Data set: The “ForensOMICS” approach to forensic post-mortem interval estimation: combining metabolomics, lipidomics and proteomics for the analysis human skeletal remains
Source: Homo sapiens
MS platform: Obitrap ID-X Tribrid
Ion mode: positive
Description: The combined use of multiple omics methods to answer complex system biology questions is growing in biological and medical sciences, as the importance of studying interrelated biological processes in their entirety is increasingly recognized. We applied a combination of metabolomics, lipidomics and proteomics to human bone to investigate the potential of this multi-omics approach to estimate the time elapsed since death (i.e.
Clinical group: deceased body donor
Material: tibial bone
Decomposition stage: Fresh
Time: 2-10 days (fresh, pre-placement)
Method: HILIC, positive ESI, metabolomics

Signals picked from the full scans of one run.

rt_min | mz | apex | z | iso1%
10.04 | 769.5444 | 1.4e5 | - | -
10.04 | 435.1954 | 1.4e5 | - | -
10.04 | 689.4897 | 1.3e5 | - | -
10.04 | 564.3572 | 1.3e5 | 1 | 30
10.04 | 173.4597 | 1.1e5 | - | -
10.04 | 645.9655 | 1.1e5 | - | -
10.04 | 579.4246 | 1.1e5 | - | -
10.04 | 689.3327 | 1.0e5 | - | -
10.04 | 557.4114 | 1.0e5 | - | -
10.04 | 549.9159 | 1.0e5 | - | -
10.04 | 601.9394 | 9.8e4 | - | -
10.04 | 269.1211 | 9.6e4 | - | -
10.04 | 652.4095 | 9.4e4 | - | -
10.04 | 509.2703 | 9.1e4 | - | -
10.04 | 520.2477 | 9.0e4 | - | -
10.04 | 535.3985 | 9.0e4 | - | -
10.04 | 343.2081 | 8.5e4 | - | -
10.04 | 478.2373 | 8.2e4 | - | -
10.04 | 469.2393 | 8.2e4 | - | -
10.04 | 303.8827 | 8.1e4 | - | -
10.04 | 560.2776 | 7.9e4 | - | -
10.04 | 192.1376 | 7.5e4 | - | -
10.04 | 301.2337 | 7.5e4 | - | -
10.04 | 740.4620 | 7.3e4 | - | -
10.04 | 660.4827 | 7.3e4 | - | -
10.04 | 726.5218 | 6.6e4 | - | -
10.04 | 709.4437 | 6.5e4 | - | -
10.04 | 904.6900 | 6.5e4 | 1 | 70
10.04 | 370.2080 | 6.4e4 | - | -
10.04 | 548.7265 | 6.3e4 | - | -
10.04 | 948.7174 | 6.3e4 | - | -
10.04 | 491.3730 | 6.2e4 | - | -
10.04 | 460.3108 | 6.2e4 | - | -
10.04 | 858.0985 | 6.0e4 | - | -
10.04 | 777.5418 | 6.0e4 | 2 | 74
10.04 | 617.2995 | 5.9e4 | - | -
10.04 | 607.4277 | 5.9e4 | - | -
10.04 | 687.9318 | 5.9e4 | - | -
10.04 | 505.8897 | 5.7e4 | - | -
10.04 | 643.4040 | 5.3e4 | - | -
10.04 | 505.2375 | 5.3e4 | - | -
10.04 | 534.3857 | 5.3e4 | - | -
10.04 | 753.4694 | 5.1e4 | 2 | 60
10.04 | 860.6639 | 5.0e4 | 1 | 66
10.04 | 239.1106 | 5.0e4 | - | -
10.07 | 301.1497 | 1.1e5 | - | -
10.07 | 413.2136 | 7.1e4 | - | -
10.08 | 125.9857 | 1.8e5 | - | -
10.08 | 667.4770 | 1.3e5 | - | -
10.08 | 132.0650 | 1.1e5 | - | -
10.08 | 143.9585 | 7.1e4 | - | -
10.13 | 255.2170 | 1.3e5 | - | -
10.14 | 773.3835 | 7.2e4 | 1 | 29
10.14 | 306.8924 | 6.4e4 | - | -
10.16 | 281.9036 | 8.6e4 | - | -
10.17 | 244.1283 | 8.7e4 | - | -
10.17 | 230.1967 | 5.9e4 | - | -
10.19 | 181.0578 | 9.8e4 | - | -
10.21 | 189.1340 | 2.0e5 | 1 | 7
10.23 | 173.0915 | 1.7e5 | - | -
10.24 | 341.1247 | 5.8e4 | - | -
10.25 | 229.1176 | 1.2e5 | - | -
10.30 | 130.1585 | 3.4e5 | - | -
10.30 | 228.1811 | 2.6e5 | 1 | 10
10.31 | 125.9858 | 1.9e5 | - | -
10.31 | 241.2015 | 1.4e5 | 1 | 12
10.31 | 343.2081 | 5.2e4 | - | -
10.31 | 286.1387 | 4.9e4 | - | -
10.35 | 322.1476 | 1.5e5 | 1 | 12
10.35 | 164.0288 | 1.0e5 | - | -
10.35 | 281.1211 | 7.0e4 | - | -
10.35 | 300.1656 | 5.2e4 | - | -
10.39 | 173.4593 | 5.7e4 | - | -
10.39 | 191.4657 | 5.6e4 | - | -
10.39 | 173.4629 | 5.2e4 | - | -
10.42 | 307.1366 | 7.9e4 | - | -
10.42 | 505.3885 | 7.4e4 | - | -
10.43 | 285.1548 | 9.6e4 | 1 | 19
10.44 | 287.2181 | 6.5e4 | - | -
10.45 | 184.9849 | 1.7e5 | - | -
10.45 | 139.9874 | 1.2e5 | - | -
10.45 | 186.9803 | 6.2e4 | - | -
10.45 | 140.9952 | 6.0e4 | - | -
10.46 | 156.1490 | 2.4e5 | 1 | 12
10.51 | 246.1552 | 6.2e4 | - | -
10.53 | 356.1921 | 9.6e4 | 1 | 18
10.57 | 130.1586 | 3.5e5 | - | -
10.57 | 365.1050 | 5.8e4 | - | -
10.57 | 521.3342 | 5.2e4 | - | -
10.59 | 501.2445 | 8.0e4 | 1 | 23
10.63 | 286.1387 | 5.1e4 | - | -
10.64 | 118.0858 | 3.3e5 | - | -
10.64 | 283.1869 | 1.2e5 | 1 | 13
10.64 | 510.2657 | 5.0e4 | - | -
10.66 | 258.1092 | 1.4e5 | 1 | 10
10.67 | 281.1210 | 5.7e4 | - | -
10.71 | 130.0494 | 5.6e4 | - | -
10.71 | 210.0164 | 5.1e4 | - | -
10.71 | 191.0396 | 4.9e4 | - | -
10.72 | 166.0526 | 8.2e4 | - | -
10.72 | 342.1764 | 5.0e4 | - | -
10.73 | 198.1230 | 5.0e4 | - | -
10.74 | 285.2024 | 3.0e5 | 1 | 13
10.77 | 601.4375 | 8.6e4 | - | -
10.77 | 372.2586 | 7.7e4 | - | -
10.77 | 416.2845 | 5.6e4 | - | -
10.77 | 112.0865 | 5.4e4 | - | -
10.77 | 173.4593 | 5.2e4 | - | -
10.77 | 835.5828 | 5.0e4 | - | -
10.80 | 150.0132 | 8.3e4 | - | -
10.81 | 379.2084 | 5.6e4 | - | -
10.81 | 356.2397 | 5.6e4 | - | -
10.82 | 188.1751 | 2.4e5 | 1 | 11
10.83 | 141.9581 | 6.3e4 | - | -
10.85 | 558.2653 | 5.3e4 | 1 | 32
10.88 | 202.1655 | 1.7e5 | 1 | 11
10.88 | 173.4617 | 5.2e4 | - | -
10.90 | 141.9581 | 6.9e4 | - | -
10.93 | 125.9858 | 2.6e5 | - | -
10.95 | 328.2321 | 8.9e4 | - | -
10.95 | 687.4293 | 6.2e4 | - | -
10.95 | 770.5473 | 5.7e4 | - | -
10.95 | 579.9262 | 5.4e4 | - | -
10.97 | 131.1286 | 5.3e4 | - | -
11.00 | 494.8104 | 8.2e4 | 1 | 16
11.00 | 303.8826 | 8.0e4 | - | -
11.00 | 471.7944 | 5.3e4 | - | -
11.01 | 703.5051 | 1.9e5 | - | -
11.01 | 733.5156 | 9.7e4 | 1 | 29
11.01 | 696.4352 | 6.2e4 | - | -
11.03 | 186.1343 | 5.4e4 | - | -
11.08 | 220.1497 | 8.3e4 | 3 | 46
11.18 | 563.0673 | 6.3e4 | - | -
11.18 | 533.7162 | 6.1e4 | - | -
11.18 | 401.2611 | 5.5e4 | - | -
11.18 | 508.3239 | 5.4e4 | - | -
11.21 | 259.1868 | 9.4e4 | - | -
11.24 | 343.8743 | 5.9e4 | - | -
11.26 | 188.1499 | 3.1e5 | 1 | 6
11.42 | 288.9209 | 2.1e5 | - | -
11.63 | 356.9086 | 6.5e4 | - | -
11.68 | 130.1586 | 3.7e5 | - | -
11.68 | 660.4830 | 6.6e4 | - | -
11.71 | 494.8104 | 9.5e4 | - | -
11.71 | 471.7946 | 6.3e4 | - | -
11.77 | 184.9848 | 1.2e5 | - | -
11.77 | 303.8827 | 7.3e4 | - | -
11.77 | 139.9874 | 6.0e4 | - | -
11.78 | 145.0966 | 2.7e5 | - | -
11.78 | 202.2271 | 1.5e5 | - | -
11.78 | 284.2058 | 6.8e4 | - | -
11.79 | 143.9963 | 9.6e4 | - | -
11.80 | 173.4600 | 5.7e4 | - | -
11.86 | 220.9338 | 1.6e5 | - | -
11.86 | 152.9466 | 6.3e4 | - | -
11.92 | 130.1586 | 3.4e5 | - | -
11.92 | 174.1343 | 1.7e5 | - | -
11.92 | 240.1797 | 5.8e4 | - | -
11.92 | 350.8917 | 5.8e4 | - | -
12.08 | 494.8106 | 1.0e5 | - | -
12.08 | 471.7945 | 7.4e4 | - | -
12.08 | 303.8826 | 6.3e4 | - | -
12.51 | 287.8599 | 5.0e4 | - | -
12.53 | 164.9199 | 1.0e5 | - | -
12.54 | 226.8902 | 5.9e4 | - | -
12.58 | 386.8288 | 6.3e4 | - | -
12.60 | 481.9019 | 6.1e4 | - | -
12.61 | 381.8734 | 1.3e5 | - | -
12.61 | 501.8220 | 5.1e4 | - | -
12.61 | 367.9704 | 5.0e4 | - | -
12.62 | 252.9761 | 7.3e4 | - | -
12.62 | 248.0207 | 7.2e4 | - | -
12.62 | 482.9635 | 6.0e4 | - | -
12.62 | 283.9055 | 5.5e4 | - | -
12.64 | 269.9251 | 5.7e4 | - | -
12.65 | 366.9089 | 1.2e5 | - | -
12.66 | 371.8643 | 9.8e4 | - | -
12.66 | 292.9410 | 8.1e4 | - | -
12.66 | 486.8575 | 7.3e4 | - | -
12.73 | 142.9380 | 1.7e5 | - | -
12.73 | 262.8869 | 1.4e5 | - | -
12.73 | 382.8365 | 7.3e4 | - | -
12.73 | 376.8196 | 6.3e4 | - | -
12.74 | 297.8964 | 7.7e4 | - | -
12.84 | 494.8104 | 6.3e4 | - | -
12.85 | 164.9199 | 8.1e4 | - | -
12.94 | 110.0082 | 1.7e5 | - | -
12.96 | 202.9964 | 1.1e5 | - | -
12.98 | 128.0188 | 2.9e5 | - | -
12.98 | 130.0163 | 5.0e4 | - | -
12.98 | 239.9657 | 5.0e4 | - | -
13.01 | 153.0322 | 6.4e4 | - | -
13.04 | 145.0966 | 2.0e5 | 1 | 7
13.11 | 145.0966 | 1.7e5 | - | -
13.23 | 494.8103 | 1.1e5 | - | -
13.23 | 471.7943 | 7.2e4 | - | -
13.23 | 303.8826 | 6.2e4 | - | -
13.31 | 124.0865 | 8.7e4 | - | -
13.31 | 182.9845 | 4.9e4 | - | -
13.42 | 124.0865 | 1.6e5 | - | -
13.51 | 226.8902 | 5.4e4 | - | -
13.53 | 288.9208 | 6.8e4 | - | -
13.60 | 124.0865 | 7.0e4 | - | -
13.68 | 126.9891 | 1.4e5 | - | -
13.68 | 129.9807 | 7.1e4 | - | -
13.68 | 195.9580 | 5.6e4 | - | -
13.71 | 344.8746 | 2.7e5 | - | -
13.71 | 385.9014 | 1.4e5 | - | -
13.71 | 307.9049 | 8.0e4 | - | -
13.71 | 672.7765 | 5.6e4 | - | -
13.71 | 386.8631 | 6.9e4 | - | -
13.72 | 129.9786 | 9.9e4 | - | -
13.72 | 112.9780 | 7.1e4 | - | -
13.72 | 250.9378 | 6.6e4 | - | -
13.73 | 362.8851 | 2.1e5 | - | -
13.73 | 102.9698 | 9.9e4 | - | -
13.73 | 604.7892 | 9.8e4 | - | -
13.73 | 162.0068 | 6.2e4 | - | -
13.76 | 474.8319 | 2.9e5 | - | -
13.76 | 273.9537 | 8.9e4 | - | -
13.76 | 448.8330 | 8.2e4 | - | -
13.77 | 282.9040 | 3.9e5 | - | -
13.77 | 412.8620 | 2.0e5 | 1 | 13
13.77 | 542.8188 | 1.1e5 | 1 | 11
13.77 | 144.9915 | 7.4e4 | - | -
13.77 | 275.8865 | 5.4e4 | - | -
13.77 | 300.9145 | 5.3e4 | - | -
13.77 | 461.8019 | 5.1e4 | - | -
13.84 | 516.8196 | 6.6e4 | - | -
13.85 | 124.0865 | 1.8e5 | - | -
13.93 | 480.8488 | 7.2e4 | - | -
13.94 | 350.8915 | 1.9e5 | - | -
13.94 | 121.9657 | 7.8e4 | - | -
13.95 | 141.9580 | 1.9e5 | - | -
13.95 | 124.0864 | 1.4e5 | - | -
13.99 | 124.0865 | 1.4e5 | - | -
14.01 | 127.0578 | 8.8e4 | - | -
14.06 | 124.0865 | 1.1e5 | - | -
14.18 | 124.0866 | 2.4e5 | - | -
14.35 | 124.0865 | 2.3e5 | - | -
14.37 | 118.0858 | 1.9e5 | - | -
14.37 | 615.9547 | 8.0e4 | - | -
14.37 | 284.2058 | 5.7e4 | - | -
14.37 | 173.4607 | 5.2e4 | - | -
14.40 | 124.0865 | 1.6e5 | - | -
14.47 | 494.8105 | 6.4e4 | - | -
14.48 | 303.8827 | 8.1e4 | - | -
14.49 | 124.0865 | 1.6e5 | - | -
14.54 | 182.9845 | 1.7e5 | - | -
14.54 | 113.9632 | 9.6e4 | - | -
14.54 | 159.9686 | 9.0e4 | - | -
14.63 | 124.0865 | 2.4e5 | - | -
14.70 | 303.8826 | 6.4e4 | - | -
14.72 | 124.0865 | 2.5e5 | 1 | 7
14.80 | 725.5180 | 8.1e4 | - | -
14.80 | 770.0447 | 5.9e4 | - | -
14.80 | 372.2586 | 5.3e4 | - | -
14.85 | 124.0865 | 2.5e5 | - | -
14.95 | 637.4658 | 1.2e5 | - | -
14.95 | 703.5047 | 9.7e4 | - | -
14.95 | 681.9935 | 9.3e4 | - | -
14.95 | 608.3829 | 7.8e4 | - | -
14.95 | 328.2318 | 7.1e4 | - | -
14.95 | 769.5437 | 6.9e4 | - | -
14.95 | 623.4502 | 5.6e4 | - | -
14.95 | 645.4630 | 5.5e4 | - | -
